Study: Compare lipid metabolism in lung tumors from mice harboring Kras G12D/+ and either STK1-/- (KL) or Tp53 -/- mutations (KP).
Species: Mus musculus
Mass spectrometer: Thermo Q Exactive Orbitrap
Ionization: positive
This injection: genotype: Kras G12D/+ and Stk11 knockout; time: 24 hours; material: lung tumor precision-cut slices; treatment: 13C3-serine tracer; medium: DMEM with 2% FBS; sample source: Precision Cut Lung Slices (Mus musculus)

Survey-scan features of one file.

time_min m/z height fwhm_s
16.76 1762.499 6.1e5 5
16.76 957.799 8.5e5 16
16.76 829.727 7.6e5 19
16.77 959.745 1.6e6 15
16.77 1049.836 8.6e5 14
16.78 902.721 7.8e5 20
16.79 572.540 1.1e6 10
16.79 609.524 7.4e5 18
16.79 1035.914 6.1e5 6
16.80 865.770 7.6e5 17
16.81 555.513 6.0e5 10
16.82 522.524 1.3e6 7
16.82 812.733 6.1e5 9
16.83 535.508 2.8e6 19
16.83 1267.204 7.7e5 12
16.83 505.498 6.5e5 9
16.83 1034.912 6.3e5 34
16.84 725.693 1.7e6 14
16.84 835.716 1.5e6 15
16.84 509.493 1.3e6 18
16.84 901.704 6.9e5 19
16.84 833.769 6.7e5 15
16.85 885.730 4.2e6 17
16.85 648.577 1.7e6 18
16.85 863.750 1.7e6 20
16.85 813.733 1.3e6 16
16.85 964.796 6.0e5 16
16.86 926.721 6.2e5 12
16.87 656.619 6.8e5 6
16.88 642.618 1.7e6 16
16.88 938.781 1.5e6 12
16.89 887.736 9.8e5 14
16.89 836.718 9.3e5 16
16.89 536.512 1.1e6 17
16.89 879.799 8.6e5 18
16.89 923.710 6.0e5 9
16.89 935.864 5.8e5 12
16.90 770.666 1.2e6 7
16.90 726.697 8.8e5 14
16.91 647.573 3.0e6 20
16.91 1008.896 1.6e6 49
16.91 576.507 1.3e6 27
16.91 1268.207 8.0e5 15
16.92 811.666 1.0e6 16
16.92 643.621 9.9e5 16
16.92 946.844 6.8e5 19
16.93 949.726 1.5e6 14
16.93 864.752 9.2e5 11
16.94 916.809 2.5e6 24
16.95 895.715 7.2e6 25
16.95 760.645 3.6e6 12
16.95 723.669 9.4e5 15
16.96 906.803 7.8e5 13
16.96 577.519 2.9e6 48
16.96 1736.494 1.9e6 16
16.96 950.728 8.5e5 17
16.96 972.782 5.9e5 3
16.97 878.798 4.3e6 22
16.97 1732.542 2.2e6 13
16.97 857.760 1.1e6 10
16.97 1739.502 7.1e5 13
16.98 881.747 5.2e6 23
16.98 897.721 1.6e6 21
16.99 601.519 2.8e6 25
16.99 987.913 8.2e5 47
17.00 952.734 1.0e6 32
17.00 909.763 8.0e5 15
17.01 904.796 3.6e6 23
17.01 722.666 2.0e6 14
17.01 930.847 1.3e6 51
17.02 886.784 5.4e6 30
17.02 1731.538 2.0e6 15
17.02 986.907 1.4e6 64
17.02 933.858 1.3e6 47
17.02 602.522 1.2e6 18
17.02 841.769 1.1e6 8
17.03 858.764 8.7e5 17
17.03 687.628 8.4e5 13
17.03 890.780 7.5e5 32
17.04 840.765 1.9e6 9
17.04 914.780 1.6e6 12
17.04 888.792 1.1e6 16
17.04 738.651 9.3e5 10
17.05 833.742 6.2e5 29
17.06 647.503 1.1e6 16
17.06 721.660 6.6e5 15
17.07 815.794 2.7e6 14
17.07 907.758 6.0e5 17
17.08 805.760 6.4e6 14
17.08 736.645 6.3e6 12
17.08 801.747 4.8e6 15
17.08 804.757 3.8e6 19
17.08 811.780 3.4e6 15
17.08 887.787 3.1e6 30
17.08 819.807 2.4e6 13
17.08 823.820 1.1e6 13
17.08 829.840 6.2e5 16
17.09 807.765 6.7e6 27
17.09 909.731 1.9e6 19
17.09 818.804 1.7e6 14
17.09 835.749 1.3e6 29
17.09 936.801 1.1e6 34
17.09 818.723 1.1e6 17
17.09 724.608 1.0e6 18
17.09 827.835 8.3e5 12
17.09 1010.904 6.2e5 12
17.10 688.603 2.6e6 14
17.10 821.733 1.8e6 16
17.10 907.784 9.4e5 17
17.10 800.683 6.3e5 11
17.10 891.785 5.8e5 12
17.10 931.852 8.8e5 49
17.11 817.800 2.5e6 15
17.11 816.798 1.7e6 14
17.11 803.692 1.0e6 24
17.11 934.860 9.0e5 48
17.11 742.635 7.0e5 9
17.11 964.796 5.9e5 13
17.11 831.848 5.8e5 12
17.12 803.753 5.5e6 17
17.12 723.605 1.9e6 16
17.12 841.726 1.7e6 24
17.12 889.668 7.0e5 9
17.13 720.656 3.1e6 17
17.13 994.786 1.6e6 13
17.13 822.737 9.1e5 13
17.14 889.809 1.6e6 14
17.15 802.689 1.7e6 25
17.15 916.746 7.4e5 14
17.16 877.769 6.0e6 13
17.16 883.788 4.1e6 16
17.16 876.704 3.3e6 14
17.16 873.696 2.1e6 12
17.16 997.796 1.6e6 24
17.16 893.823 1.0e6 13
17.16 888.806 9.7e5 14
17.16 893.682 6.5e5 14
17.17 878.714 9.9e5 13
17.17 598.577 8.7e5 8
17.18 879.775 6.6e6 14
17.18 876.768 3.7e6 10
17.18 891.815 1.3e6 15
17.18 892.678 1.0e6 15
17.18 937.805 8.1e5 30
17.18 887.805 7.6e5 8
17.19 746.666 1.2e6 9
17.19 860.677 7.0e5 7
17.19 960.896 6.9e5 36
17.20 877.708 2.0e6 15
17.20 884.732 6.3e5 13
17.22 786.661 2.0e6 16
17.22 979.773 1.6e6 27
17.22 892.819 8.5e5 10
17.23 1024.833 1.6e6 37
17.23 838.750 9.2e5 10
17.24 875.767 3.3e6 3
17.25 915.742 1.1e6 18
17.26 787.664 1.0e6 16
17.27 854.760 2.3e6 20
17.27 1007.875 8.2e5 28
17.27 913.797 6.2e5 21
17.28 931.764 1.8e6 29
17.28 1025.836 1.3e6 24
17.28 980.776 1.1e6 20
17.28 903.723 1.0e6 13
17.29 902.722 1.1e6 15
17.29 832.739 9.8e5 30
17.29 963.905 6.6e5 35
17.29 902.783 5.9e5 15
17.30 855.763 1.3e6 20
17.30 955.815 8.0e5 22
17.31 940.796 9.5e5 25
17.32 806.761 7.3e6 28
17.32 722.666 1.5e6 9
17.32 946.735 1.5e6 23
17.32 866.782 1.1e6 17
17.32 811.716 8.1e5 19
17.33 999.821 4.1e6 22
17.35 928.815 1.1e6 25
17.36 799.679 1.0e6 28
17.36 837.680 9.2e5 14
17.37 966.825 9.4e5 18
17.38 954.812 1.3e6 24
17.38 531.462 6.7e5 34
17.39 998.818 5.4e6 21
17.39 945.732 2.0e6 26
17.39 810.660 1.3e6 9
17.39 836.677 1.3e6 15
17.40 762.661 2.5e6 15
17.42 748.681 1.2e6 13
17.46 1425.393 3.8e6 14
17.46 1424.392 2.7e6 13
17.46 985.899 2.5e6 62
17.46 912.838 1.5e6 27
17.46 862.821 1.4e6 28
17.46 936.838 8.4e5 26
17.48 969.731 2.5e6 18
17.48 978.811 1.2e6 18
17.49 990.824 9.8e5 16
17.49 627.535 6.4e5 18
